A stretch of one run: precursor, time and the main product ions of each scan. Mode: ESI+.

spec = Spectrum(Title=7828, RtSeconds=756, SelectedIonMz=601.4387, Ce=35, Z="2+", peak_list=[(133.0855,50),(173.4592,100),(177.1119,16),(221.1379,10),(309.0721,8),(313.3093,10),(632.6495,7),(704.3977,7),(731.4734,9),(909.6334,8),(921.6799,7),(1067.5897,7),(1077.6199,7),(1132.2365,7)])

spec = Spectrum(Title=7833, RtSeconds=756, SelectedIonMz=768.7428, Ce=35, peak_list=[(85.1008,5),(95.0850,2),(142.1189,1),(174.2013,1),(190.2133,1),(230.9223,1),(330.1594,2),(509.4483,2),(509.4920,100),(516.0393,1),(523.4709,15),(541.5123,2),(645.6325,2),(679.9138,2)])

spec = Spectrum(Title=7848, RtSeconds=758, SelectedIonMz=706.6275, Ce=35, peak_list=[(168.8266,1),(278.9765,1),(309.3623,1),(320.9505,1),(337.7007,1),(416.1940,1),(673.6414,1),(706.6286,100)])

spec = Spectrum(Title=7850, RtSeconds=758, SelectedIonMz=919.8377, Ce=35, peak_list=[(151.0752,3),(163.1120,3),(165.0908,100),(205.1218,4),(287.0381,2),(300.1473,2),(427.0155,3),(429.3734,62),(429.4038,3),(447.3831,3),(549.4311,10),(550.4346,10),(661.9118,3),(874.7349,3)])

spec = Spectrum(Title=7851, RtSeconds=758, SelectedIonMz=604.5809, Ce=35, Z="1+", peak_list=[(173.4557,1),(173.4648,2),(604.5804,100)])

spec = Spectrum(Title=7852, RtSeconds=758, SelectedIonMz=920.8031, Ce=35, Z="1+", peak_list=[(95.0854,1),(133.0855,1),(137.0959,2),(163.1115,1),(165.0907,100),(166.0941,20),(177.0907,1),(179.1063,2),(191.1063,1),(205.1218,4),(429.3723,42),(430.3756,36),(447.3832,3),(448.3869,4)])

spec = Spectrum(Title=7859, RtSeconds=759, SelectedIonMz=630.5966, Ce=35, peak_list=[(89.0595,3),(112.9865,1),(125.9698,1),(133.0855,2),(434.8836,1),(459.1753,1),(467.5665,1),(630.5966,100)])

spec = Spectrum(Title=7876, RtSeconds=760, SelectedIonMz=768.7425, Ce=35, peak_list=[(85.1009,5),(89.0593,2),(95.0851,2),(106.0553,2),(108.0552,2),(121.1288,2),(134.8295,2),(139.0073,2),(224.1585,3),(303.1193,3),(338.7143,3),(509.4919,100),(523.4709,15),(750.6871,5)])

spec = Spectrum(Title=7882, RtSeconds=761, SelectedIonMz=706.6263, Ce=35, peak_list=[(101.0096,1),(248.7901,1),(262.7832,1),(266.9633,1),(300.1775,1),(464.3584,1),(581.8266,1),(706.6282,100)])

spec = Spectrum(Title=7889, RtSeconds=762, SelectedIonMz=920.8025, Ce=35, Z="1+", peak_list=[(95.0853,1),(117.0907,2),(133.0855,3),(137.0958,3),(163.1115,2),(165.0907,100),(166.0938,3),(177.0909,1),(179.1062,2),(191.1062,2),(205.1218,5),(429.3720,56),(430.3751,3),(447.3817,5)])

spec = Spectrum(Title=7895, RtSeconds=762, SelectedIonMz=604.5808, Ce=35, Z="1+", peak_list=[(142.0643,1),(145.0118,1),(224.7898,1),(405.8563,2),(604.5823,100)])

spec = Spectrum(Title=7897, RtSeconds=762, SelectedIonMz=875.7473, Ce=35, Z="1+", peak_list=[(109.1009,1),(137.0958,3),(163.1115,2),(165.0907,100),(166.0940,20),(179.1063,2),(191.1063,2),(205.1219,4),(429.3721,29),(430.3755,28),(447.3825,2),(448.3862,2),(577.5167,4),(589.5177,1)])

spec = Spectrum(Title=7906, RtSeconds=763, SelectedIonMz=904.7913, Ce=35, peak_list=[(133.0855,10),(161.0958,100),(175.1112,6),(177.1119,4),(203.1064,51),(217.1584,24),(235.1691,5),(259.1695,5),(296.9437,4),(341.3428,4),(385.3671,4),(529.4623,37),(545.4548,7),(887.6653,7)])

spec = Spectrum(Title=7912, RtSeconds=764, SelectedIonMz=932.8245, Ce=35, peak_list=[(106.0662,21),(114.9883,19),(128.8728,22),(129.9825,24),(130.9658,21),(133.0549,22),(161.0956,61),(203.1066,51),(503.5302,38),(504.5309,68),(545.4551,100),(777.5363,33),(869.8505,40)])

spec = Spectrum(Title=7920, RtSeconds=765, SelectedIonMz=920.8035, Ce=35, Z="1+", peak_list=[(137.0958,2),(149.0960,1),(163.1115,3),(165.0907,100),(166.0942,1),(177.0908,2),(179.1064,2),(191.1063,2),(205.1220,4),(219.1374,1),(429.3722,58),(430.3757,3),(447.3828,5)])

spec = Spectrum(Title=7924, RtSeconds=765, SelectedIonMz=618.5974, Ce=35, peak_list=[(89.0595,2),(451.5242,1),(514.7900,1),(555.2371,1),(618.5960,100)])

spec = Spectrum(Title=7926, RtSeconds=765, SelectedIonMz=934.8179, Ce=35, peak_list=[(149.0958,3),(165.0907,100),(205.1226,3),(429.3732,74),(430.3773,4),(443.3535,8),(447.3841,6),(457.0917,3),(487.5012,3),(488.5032,3),(505.5101,4),(506.5126,4),(565.3557,3),(635.4594,3)])

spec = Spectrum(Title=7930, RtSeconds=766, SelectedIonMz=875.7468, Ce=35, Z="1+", peak_list=[(137.0958,2),(149.0959,1),(163.1115,3),(165.0907,100),(177.0907,2),(179.1063,2),(191.1065,2),(205.1220,4),(219.1377,2),(429.3722,51),(447.3826,5)])

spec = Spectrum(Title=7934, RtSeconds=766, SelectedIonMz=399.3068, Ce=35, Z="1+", peak_list=[(71.0853,18),(111.0437,12),(251.0238,11),(295.9633,12),(296.2939,22),(310.9514,11),(399.3080,100)])

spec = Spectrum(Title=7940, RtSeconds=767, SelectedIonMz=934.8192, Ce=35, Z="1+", peak_list=[(97.9009,10),(102.1214,11),(118.9459,14),(134.8408,14),(165.0905,100),(166.0940,41),(341.9009,19),(429.3723,27),(430.3775,42),(431.3791,17),(458.2270,20),(485.3242,17),(647.0842,20),(797.2484,19)])

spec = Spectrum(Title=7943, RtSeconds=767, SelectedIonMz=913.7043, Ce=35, peak_list=[(108.8677,4),(150.0368,6),(207.1849,6),(209.9526,6),(210.8210,6),(213.0932,7),(264.2694,9),(312.9420,7),(343.6527,7),(350.8340,8),(485.3388,100),(550.6302,8),(913.7069,20)])

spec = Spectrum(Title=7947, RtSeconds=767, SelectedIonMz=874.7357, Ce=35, peak_list=[(91.0252,44),(99.9518,43),(105.0696,49),(113.1416,56),(125.8494,69),(151.1441,66),(165.0911,80),(230.8167,72),(321.0467,87),(518.3005,78),(589.5640,100)])

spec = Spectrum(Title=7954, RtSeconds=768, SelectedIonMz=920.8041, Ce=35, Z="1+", peak_list=[(109.1010,1),(137.0957,2),(149.0957,1),(163.1115,2),(165.0907,100),(166.0940,2),(177.0907,2),(179.1064,1),(191.1063,1),(205.1220,5),(219.1375,1),(429.3721,56),(430.3750,2),(447.3826,4)])

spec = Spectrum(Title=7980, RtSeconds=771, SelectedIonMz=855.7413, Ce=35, peak_list=[(95.0808,2),(95.0841,2),(124.8367,1),(135.8519,1),(174.1682,1),(222.2806,1),(253.7156,1),(262.1464,1),(424.8589,1),(473.0063,1),(577.5178,5),(599.5010,5),(797.7137,6),(855.7386,100)])

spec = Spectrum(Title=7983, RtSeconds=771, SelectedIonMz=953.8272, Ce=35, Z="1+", peak_list=[(103.9653,49),(217.2350,93),(236.1473,91),(459.2064,89),(505.0780,100),(837.8495,91)])

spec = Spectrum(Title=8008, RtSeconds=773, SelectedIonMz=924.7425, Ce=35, peak_list=[(107.0571,10),(133.0856,23),(161.0063,11),(440.2542,14),(856.7414,40),(924.7492,100)])

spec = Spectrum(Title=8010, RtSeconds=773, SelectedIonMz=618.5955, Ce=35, peak_list=[(77.9450,1),(133.0156,1),(209.8266,1),(520.5507,1),(531.0948,1),(539.2648,1),(618.5961,100)])

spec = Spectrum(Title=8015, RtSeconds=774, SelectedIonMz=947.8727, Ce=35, peak_list=[(109.1012,71),(115.1226,99),(157.1333,99),(163.8880,83),(255.7102,86),(299.3664,94),(411.8491,80),(430.7567,98),(531.1263,84),(654.8367,99),(656.2644,100),(947.8799,97)])

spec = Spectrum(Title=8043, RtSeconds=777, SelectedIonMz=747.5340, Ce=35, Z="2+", peak_list=[(133.0855,100),(134.0893,20),(147.3346,18),(147.3452,25),(147.3560,55),(147.3654,27),(147.3767,25),(147.3847,19),(173.4563,68),(173.4659,48),(177.1116,38),(660.3350,18),(836.8987,18),(1231.6042,20)])

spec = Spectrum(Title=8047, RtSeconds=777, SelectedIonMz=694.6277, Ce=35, peak_list=[(175.2089,1),(202.0146,1),(278.1965,1),(280.3203,1),(634.0189,1),(669.8116,1),(685.6396,1),(694.6274,100)])

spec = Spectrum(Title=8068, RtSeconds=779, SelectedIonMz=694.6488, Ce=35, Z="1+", peak_list=[(140.9171,88),(175.0962,81),(351.1654,87),(540.5063,100)])

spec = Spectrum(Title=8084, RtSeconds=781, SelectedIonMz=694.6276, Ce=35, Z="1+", peak_list=[(110.0270,1),(133.0856,2),(155.8004,1),(226.7518,1),(336.0835,1),(538.9976,1),(661.8397,1),(664.6899,1),(694.6274,100)])

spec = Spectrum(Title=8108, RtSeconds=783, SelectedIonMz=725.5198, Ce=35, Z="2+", peak_list=[(133.0854,13),(173.4591,100),(176.8736,8),(193.2288,7),(201.3172,8),(201.3282,7),(220.3223,8),(355.3575,8),(364.9594,7),(499.9112,8),(503.2914,8),(727.6774,21),(727.7505,31),(1146.0253,10)])

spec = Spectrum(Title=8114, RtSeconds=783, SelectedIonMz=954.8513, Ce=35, peak_list=[(95.0852,89),(182.7795,93),(182.9420,77),(196.8088,76),(260.9573,76),(269.7294,74),(337.0543,78),(340.9323,77),(344.0936,81),(375.9317,77),(536.6774,93),(655.5665,100),(668.2580,92),(837.9657,82)])

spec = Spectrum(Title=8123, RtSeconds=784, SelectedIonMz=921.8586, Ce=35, peak_list=[(95.0853,34),(110.8750,33),(121.1009,39),(133.0855,100),(135.1163,35),(143.9344,41),(155.8078,45),(217.0619,55),(537.7976,63),(547.7894,70),(755.5930,55),(755.8092,54),(904.6557,86)])

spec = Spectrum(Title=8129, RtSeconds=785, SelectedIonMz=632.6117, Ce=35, peak_list=[(78.9261,2),(92.1213,1),(145.8317,1),(271.1063,2),(399.0500,1),(632.6124,100)])

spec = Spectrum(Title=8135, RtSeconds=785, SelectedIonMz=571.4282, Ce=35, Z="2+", peak_list=[(133.0856,77),(134.0888,22),(147.3459,17),(147.3559,41),(147.3652,24),(173.4617,100),(177.1117,33),(327.1996,17),(349.7246,15),(371.2279,22),(373.2350,35),(413.0138,16),(555.4362,41),(573.3625,85)])

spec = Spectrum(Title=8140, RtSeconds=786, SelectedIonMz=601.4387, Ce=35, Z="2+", peak_list=[(117.0908,6),(133.0855,31),(134.0887,9),(155.6022,6),(173.4589,100),(177.1117,15),(178.1151,7),(181.5556,6),(182.0005,7),(199.1244,8),(254.3993,7),(312.7133,7),(402.9117,8),(603.5693,11)])

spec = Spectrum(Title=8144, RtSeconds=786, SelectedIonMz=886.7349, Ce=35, peak_list=[(113.1441,47),(115.0610,50),(159.9707,70),(264.2684,100),(328.6995,70),(384.3661,92),(576.8564,97),(587.5421,96)])

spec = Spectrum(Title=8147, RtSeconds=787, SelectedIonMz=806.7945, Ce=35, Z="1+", peak_list=[(135.9560,56),(145.1197,53),(160.8036,58),(169.0181,70),(194.1931,72),(222.0192,75),(253.2433,74),(297.7658,72),(299.2926,74),(304.2498,74),(495.2727,80),(604.3711,82),(783.2225,90),(806.7896,100)])

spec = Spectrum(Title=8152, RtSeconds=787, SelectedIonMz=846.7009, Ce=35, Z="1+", peak_list=[(181.0490,49),(182.0520,30),(275.7097,25),(285.1085,22),(332.9732,24),(445.3311,93),(446.3337,100),(469.0676,25),(515.6652,33),(547.4696,26),(603.5410,32),(702.2686,31),(811.6913,35),(825.8248,28)])

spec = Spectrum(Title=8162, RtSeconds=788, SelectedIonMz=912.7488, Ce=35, peak_list=[(101.8565,28),(144.1541,36),(199.0926,44),(214.9029,52),(234.7637,46),(236.8796,57),(283.7970,48),(343.7737,55),(391.2914,55),(451.4768,56),(546.2158,56),(912.7480,100)])

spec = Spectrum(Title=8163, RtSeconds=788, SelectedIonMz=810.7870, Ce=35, peak_list=[(96.0774,13),(109.1009,16),(111.9520,15),(262.2268,16),(270.8283,19),(344.2353,21),(348.7388,22),(464.3893,22),(537.4871,100),(539.3574,21),(551.5033,76),(565.5156,23),(606.7474,20),(803.4202,20)])

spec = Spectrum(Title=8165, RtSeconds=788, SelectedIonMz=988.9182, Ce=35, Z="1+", peak_list=[(107.0852,63),(109.1009,59),(119.0854,48),(121.1007,100),(149.1319,57),(161.1319,40),(188.1793,34),(203.1788,50),(228.2845,34),(237.9093,35),(302.9584,36),(427.7380,33),(430.7266,38),(686.5594,40)])

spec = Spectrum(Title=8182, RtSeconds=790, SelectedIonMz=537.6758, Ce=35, peak_list=[(89.0594,22),(281.2947,34),(282.2789,100),(299.3047,29),(307.9220,10),(526.5257,11)])

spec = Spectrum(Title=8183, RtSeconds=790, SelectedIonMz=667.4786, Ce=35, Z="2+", peak_list=[(133.0855,28),(147.3416,24),(147.3519,38),(147.3619,47),(173.4575,100),(173.4668,34),(371.5790,19),(381.2582,19),(429.0670,21),(537.3735,21),(614.8098,20),(669.6014,33),(1141.3812,27),(1266.3450,23)])

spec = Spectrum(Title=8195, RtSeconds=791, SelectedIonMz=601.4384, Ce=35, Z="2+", peak_list=[(133.0856,60),(147.3359,20),(147.3453,17),(147.3552,47),(147.3664,21),(147.3749,18),(147.3856,16),(173.4598,100),(175.0964,18),(177.1119,28),(221.1374,20),(417.2598,23),(603.5658,18),(1106.6125,15)])

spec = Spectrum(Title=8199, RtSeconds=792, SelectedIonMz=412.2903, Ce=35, peak_list=[(72.8798,44),(87.0225,48),(87.0439,100),(342.4207,46),(361.6696,45)])

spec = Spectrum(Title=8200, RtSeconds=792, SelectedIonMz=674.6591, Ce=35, peak_list=[(89.0594,2),(113.8906,1),(133.0856,2),(154.9853,1),(195.2189,1),(402.0223,1),(449.3593,1),(527.3701,1),(674.6592,100)])

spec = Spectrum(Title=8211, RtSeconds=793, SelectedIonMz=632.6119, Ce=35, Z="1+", peak_list=[(97.0926,1),(131.8227,1),(182.0678,1),(298.2025,1),(327.2818,1),(340.9282,1),(514.3774,1),(615.0273,1),(632.6124,100)])

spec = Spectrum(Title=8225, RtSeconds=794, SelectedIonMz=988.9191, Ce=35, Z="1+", peak_list=[(125.1452,53),(127.1337,53),(133.8214,62),(142.8916,61),(149.1139,59),(161.8695,64),(189.1631,75),(291.2978,76),(354.8395,83),(541.5400,90),(559.5546,88),(737.6432,100),(857.5626,82)])

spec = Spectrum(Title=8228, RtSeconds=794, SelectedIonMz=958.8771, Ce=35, peak_list=[(103.9371,41),(119.0186,52),(150.8625,73),(158.0002,65),(184.0725,66),(330.9211,87),(377.1577,89),(557.2430,100),(923.4721,87)])

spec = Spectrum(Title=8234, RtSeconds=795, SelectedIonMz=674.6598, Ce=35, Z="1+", peak_list=[(89.0594,4),(93.0584,1),(93.9817,1),(133.0856,2),(151.0003,2),(177.1115,2),(534.4596,1),(609.2322,1),(674.6589,100)])

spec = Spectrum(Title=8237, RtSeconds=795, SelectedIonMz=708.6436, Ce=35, peak_list=[(89.0600,2),(133.0866,2),(178.1257,1),(227.2017,3),(327.0802,4),(383.1440,9),(439.2066,13),(482.7776,1),(489.2924,1),(495.2696,27),(551.3320,16),(607.3951,18),(663.4581,28),(708.6488,100)])

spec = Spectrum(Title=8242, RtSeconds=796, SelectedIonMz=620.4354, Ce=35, peak_list=[(84.0144,22),(89.0594,63),(117.9680,20),(133.0856,49),(227.2006,36),(247.0439,22),(247.1863,21),(277.2160,43),(313.2666,21),(321.2420,28),(457.2798,21),(466.0014,21),(603.4086,42),(620.4396,100)])

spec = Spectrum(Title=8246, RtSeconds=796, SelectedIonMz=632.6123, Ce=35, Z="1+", peak_list=[(80.9476,1),(176.9283,1),(264.2679,1),(354.2705,1),(361.2588,1),(369.7864,1),(381.7341,1),(443.4893,1),(632.6124,100)])

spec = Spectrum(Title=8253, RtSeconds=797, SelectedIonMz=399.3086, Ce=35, peak_list=[(104.0103,9),(200.8517,8),(210.9709,9),(261.7811,9),(296.2939,10),(334.3687,9),(342.0622,8),(399.3082,100)])

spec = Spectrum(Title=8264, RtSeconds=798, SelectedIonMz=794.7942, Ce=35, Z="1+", peak_list=[(90.0187,45),(93.0732,44),(109.9890,50),(124.8957,64),(126.8639,62),(135.1365,56),(137.1103,58),(143.9555,70),(146.8848,71),(280.9861,100),(315.6737,86),(478.9665,88),(671.3946,92),(783.1650,92)])

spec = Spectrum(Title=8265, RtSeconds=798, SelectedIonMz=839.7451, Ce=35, peak_list=[(95.0855,41),(117.8556,36),(137.0455,35),(276.0986,50),(326.1976,54),(356.7714,47),(480.8775,61),(559.5668,46),(565.5195,54),(566.5244,100),(626.4470,53),(673.8939,46),(779.8080,49),(839.7358,72)])

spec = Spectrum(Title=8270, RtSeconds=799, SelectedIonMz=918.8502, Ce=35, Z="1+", peak_list=[(95.0852,23),(301.1334,16),(364.0823,17),(394.1284,19),(548.4999,18),(579.0405,17),(586.3287,17),(605.5460,20),(611.8463,16),(619.5604,26),(690.5933,18),(812.5220,17),(823.1832,19),(918.8586,100)])

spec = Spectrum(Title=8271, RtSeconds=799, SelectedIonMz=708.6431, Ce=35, peak_list=[(89.0600,3),(91.0338,2),(133.0864,2),(227.2019,6),(327.0802,11),(383.1439,18),(405.8711,2),(439.2066,27),(495.2695,52),(551.3320,24),(607.3952,26),(663.4583,49),(691.4634,2),(708.6490,100)])

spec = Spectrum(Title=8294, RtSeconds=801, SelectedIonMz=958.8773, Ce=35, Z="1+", peak_list=[(96.0352,31),(100.1313,40),(144.0501,45),(170.0573,58),(261.0866,56),(378.7368,56),(462.9716,63),(580.5861,64),(659.5842,100),(812.3348,71),(892.0900,65),(958.8866,66)])

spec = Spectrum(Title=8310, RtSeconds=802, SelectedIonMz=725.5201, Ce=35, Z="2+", peak_list=[(133.0855,83),(134.0891,10),(173.4628,100),(175.0963,9),(177.1117,38),(221.1379,21),(265.1635,11),(341.3414,10),(342.3448,12),(591.3705,9),(1082.7942,9),(1085.9048,8),(1169.8534,9),(1201.1302,9)])

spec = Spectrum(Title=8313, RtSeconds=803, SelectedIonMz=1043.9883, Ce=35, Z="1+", peak_list=[(108.1068,1),(115.9969,1),(116.0018,2),(131.8586,1),(138.9039,1),(198.0843,1),(253.2437,1),(281.8814,1),(510.9629,1),(524.3306,1),(1011.2006,1),(1043.9888,100)])

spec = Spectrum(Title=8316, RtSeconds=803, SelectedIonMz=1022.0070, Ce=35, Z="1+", peak_list=[(127.9238,21),(131.0488,19),(163.1645,23),(173.0593,100),(174.0627,30),(179.1708,21),(186.0576,44),(223.8194,25),(260.8959,23),(462.8654,29),(591.7246,28),(668.0344,27),(705.5678,33),(1022.0079,64)])

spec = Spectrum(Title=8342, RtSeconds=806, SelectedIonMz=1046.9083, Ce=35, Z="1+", peak_list=[(102.9914,18),(157.8373,23),(159.1021,21),(173.9376,24),(186.0577,100),(195.1886,25),(228.1777,29),(361.9124,29),(406.7248,29)])

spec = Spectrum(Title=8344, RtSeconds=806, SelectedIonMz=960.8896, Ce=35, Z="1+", peak_list=[(175.0751,51),(379.2281,32),(380.2315,28),(385.3645,19),(470.9525,18),(495.0460,22),(515.5272,38),(533.5403,44),(645.5237,31),(646.5267,46),(674.5242,26),(737.6445,28),(738.6470,100),(944.8039,23)])

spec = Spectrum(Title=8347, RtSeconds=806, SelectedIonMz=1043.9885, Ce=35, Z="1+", peak_list=[(115.9970,2),(116.0019,2),(122.9345,1),(145.0409,1),(145.9757,1),(204.1781,1),(278.0606,1),(383.6594,1),(502.0775,1),(538.1754,1),(814.6226,1),(1036.1182,1),(1043.9888,100)])

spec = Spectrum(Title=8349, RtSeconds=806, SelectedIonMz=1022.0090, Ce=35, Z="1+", peak_list=[(111.1164,100),(153.1283,75),(174.0015,73),(218.8138,77),(327.7292,82),(392.7435,92),(477.0805,87),(506.5022,79),(572.7209,95),(595.0365,87),(619.5013,88),(711.3650,94),(852.1681,93),(940.0846,99)])

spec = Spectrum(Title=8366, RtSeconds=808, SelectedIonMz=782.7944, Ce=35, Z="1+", peak_list=[(97.1134,45),(124.8338,57),(141.1767,55),(176.1206,61),(176.8910,73),(190.9539,61),(231.9301,70),(257.1833,66),(345.0643,68),(509.4564,96),(523.4718,100)])

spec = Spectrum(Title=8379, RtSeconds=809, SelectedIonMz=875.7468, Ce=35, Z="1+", peak_list=[(121.8680,4),(133.0855,5),(137.9745,5),(140.9761,4),(164.9873,5),(165.0906,100),(166.0940,42),(185.9357,6),(236.1387,7),(448.3866,17),(449.3875,10),(577.5164,8),(578.5197,8),(860.6367,9)])

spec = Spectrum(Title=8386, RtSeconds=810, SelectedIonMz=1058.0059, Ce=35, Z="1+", peak_list=[(144.8962,2),(221.0643,2),(225.2254,2),(322.6874,2),(347.7981,2),(355.0088,2),(424.8416,2),(424.8744,2),(462.1585,2),(539.9815,2),(610.2480,2),(770.7182,2),(853.1839,2),(1058.0046,100)])

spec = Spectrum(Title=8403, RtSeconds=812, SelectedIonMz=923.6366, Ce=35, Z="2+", peak_list=[(172.7247,13),(173.4563,100),(173.4660,80),(177.1114,22),(258.9947,13),(266.6897,12),(287.8286,14),(322.5988,13),(336.2632,14),(426.3614,16),(539.6711,13),(592.9252,14),(736.3697,15),(810.5219,16)])

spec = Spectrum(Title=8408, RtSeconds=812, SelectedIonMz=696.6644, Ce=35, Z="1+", peak_list=[(99.5978,6),(173.4590,100),(187.4498,7),(258.8789,7)])

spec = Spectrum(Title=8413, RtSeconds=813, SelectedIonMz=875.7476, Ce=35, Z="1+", peak_list=[(133.0855,2),(137.0958,2),(163.1115,2),(165.0907,100),(166.0941,20),(177.0903,1),(191.1059,2),(205.1219,5),(429.3721,30),(430.3754,31),(447.3823,4),(448.3856,3),(577.5173,10),(603.5325,7)])

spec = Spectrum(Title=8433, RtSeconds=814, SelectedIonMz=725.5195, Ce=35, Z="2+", peak_list=[(133.0855,21),(155.8162,8),(169.4894,9),(173.4626,100),(177.1116,10),(192.8918,8),(195.9083,9),(339.4014,11),(416.6380,10),(455.2388,10),(497.9930,12),(695.1942,12),(727.6752,33),(781.4030,11)])

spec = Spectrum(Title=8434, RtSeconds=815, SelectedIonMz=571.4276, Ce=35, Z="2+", peak_list=[(133.0855,100),(147.3489,26),(147.3586,48),(147.3694,22),(173.4586,94),(177.1116,45),(283.1752,18),(371.2275,45),(372.2310,33),(373.2317,28),(554.3497,22),(555.4357,73),(573.3619,54),(775.1760,18)])

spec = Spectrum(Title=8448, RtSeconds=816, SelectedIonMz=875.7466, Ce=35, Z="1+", peak_list=[(137.0956,2),(149.0958,1),(163.1114,2),(165.0907,100),(175.1115,1),(177.0906,2),(179.1062,1),(191.1062,2),(205.1219,5),(219.1373,2),(429.3721,54),(447.3826,8)])

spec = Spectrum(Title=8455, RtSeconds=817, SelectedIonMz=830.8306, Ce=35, peak_list=[(95.0851,50),(97.1009,34),(119.9758,30),(123.1322,33),(137.1314,30),(152.9151,38),(159.0818,34),(170.0487,36),(250.8446,45),(349.8490,38),(715.4362,45),(732.1190,48),(777.7828,100),(795.7922,90)])

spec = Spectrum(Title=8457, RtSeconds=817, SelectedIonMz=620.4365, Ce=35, peak_list=[(89.0594,81),(93.0299,25),(120.1548,25),(128.0835,24),(133.0856,77),(194.1421,26),(197.8973,25),(227.2001,33),(233.1889,39),(277.2162,58),(508.3370,29),(520.0219,25),(603.4088,73),(620.4409,100)])

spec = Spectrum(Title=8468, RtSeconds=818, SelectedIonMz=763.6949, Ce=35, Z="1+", peak_list=[(103.8739,1),(110.9522,1),(121.9091,1),(255.1369,2),(319.0667,2),(319.2839,2),(372.1448,2),(441.3521,2),(460.1284,2),(479.3881,17),(493.4077,3),(745.6084,3),(745.6857,51),(763.6953,100)])

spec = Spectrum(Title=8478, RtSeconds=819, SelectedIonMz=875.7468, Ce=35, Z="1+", peak_list=[(137.0958,2),(149.0958,2),(163.1114,3),(165.0907,100),(177.0907,2),(179.1062,2),(191.1063,2),(205.1219,5),(219.1376,2),(429.3721,61),(447.3828,12)])

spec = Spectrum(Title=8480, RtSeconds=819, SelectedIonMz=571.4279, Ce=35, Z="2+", peak_list=[(133.0855,79),(173.4547,40),(173.4642,100),(177.1118,46),(183.4900,12),(221.1384,14),(371.2274,30),(372.2317,20),(373.2319,38),(457.3442,14),(555.3506,13),(555.4360,29),(573.3621,70),(590.7418,14)])

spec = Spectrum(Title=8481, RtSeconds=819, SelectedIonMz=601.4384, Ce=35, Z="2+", peak_list=[(133.0854,41),(173.4567,100),(173.4662,60),(177.1109,13),(192.8706,10),(384.9730,12),(387.9875,13),(417.2599,11),(488.1495,12),(603.5624,13),(965.6954,12),(984.2878,14),(1026.9993,13),(1190.5817,13)])

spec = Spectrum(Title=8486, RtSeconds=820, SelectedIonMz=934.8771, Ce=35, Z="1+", peak_list=[(117.0734,24),(127.0378,24),(132.9005,24),(155.9490,25),(207.0786,32),(213.8893,31),(306.9921,39),(353.8117,37),(416.9738,35),(564.4105,36),(627.2695,37),(643.9924,35),(646.2907,37),(934.8845,100)])

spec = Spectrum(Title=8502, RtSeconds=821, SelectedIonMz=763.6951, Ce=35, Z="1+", peak_list=[(220.0878,1),(255.1366,2),(287.9176,2),(299.8601,2),(307.3337,2),(325.3688,2),(379.0340,1),(479.3881,20),(493.4047,3),(508.0003,2),(662.1945,2),(727.3432,2),(745.6849,52),(763.6947,100)])

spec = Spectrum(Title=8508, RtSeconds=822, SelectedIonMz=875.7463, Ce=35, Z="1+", peak_list=[(137.0958,2),(149.0959,2),(163.1115,3),(165.0907,100),(177.0907,2),(179.1064,1),(191.1064,2),(205.1219,5),(219.1376,1),(429.3721,55),(447.3828,13)])

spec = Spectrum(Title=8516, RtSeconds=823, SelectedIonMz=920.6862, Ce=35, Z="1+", peak_list=[(95.0851,35),(133.0857,100),(141.9263,43),(144.9622,45),(162.8284,49),(276.2926,66),(442.4518,72),(457.7038,70),(606.5509,77),(629.1401,69),(634.4407,56),(654.8966,74),(710.5916,61),(795.2421,66)])

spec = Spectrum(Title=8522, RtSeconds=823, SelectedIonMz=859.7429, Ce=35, peak_list=[(95.0851,4),(149.0951,6),(163.1111,6),(165.0905,53),(166.0937,18),(307.1284,6),(395.2650,8),(429.3722,52),(430.3758,100),(431.3790,62),(438.7215,7),(445.3329,8),(482.8618,7),(831.9169,7)])

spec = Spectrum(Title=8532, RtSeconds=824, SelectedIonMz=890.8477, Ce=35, peak_list=[(114.0651,51),(117.1334,56),(185.8699,71),(299.8802,81),(308.2965,72),(325.3817,65),(470.3178,100),(560.8632,92)])

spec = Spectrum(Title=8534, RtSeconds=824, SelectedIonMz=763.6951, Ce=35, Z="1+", peak_list=[(227.1052,3),(240.7817,2),(247.0333,2),(254.1295,3),(330.1875,2),(391.4478,2),(479.3881,19),(693.7414,2),(745.6849,49),(756.7235,2),(763.6948,100)])

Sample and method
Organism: Homo sapiens
Instrument: Obitrap ID-X Tribrid
Method: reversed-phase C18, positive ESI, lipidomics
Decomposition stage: Skeletonised
Time: 219 days post-mortem
Material: tibial bone
Clinical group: deceased body donor
Project: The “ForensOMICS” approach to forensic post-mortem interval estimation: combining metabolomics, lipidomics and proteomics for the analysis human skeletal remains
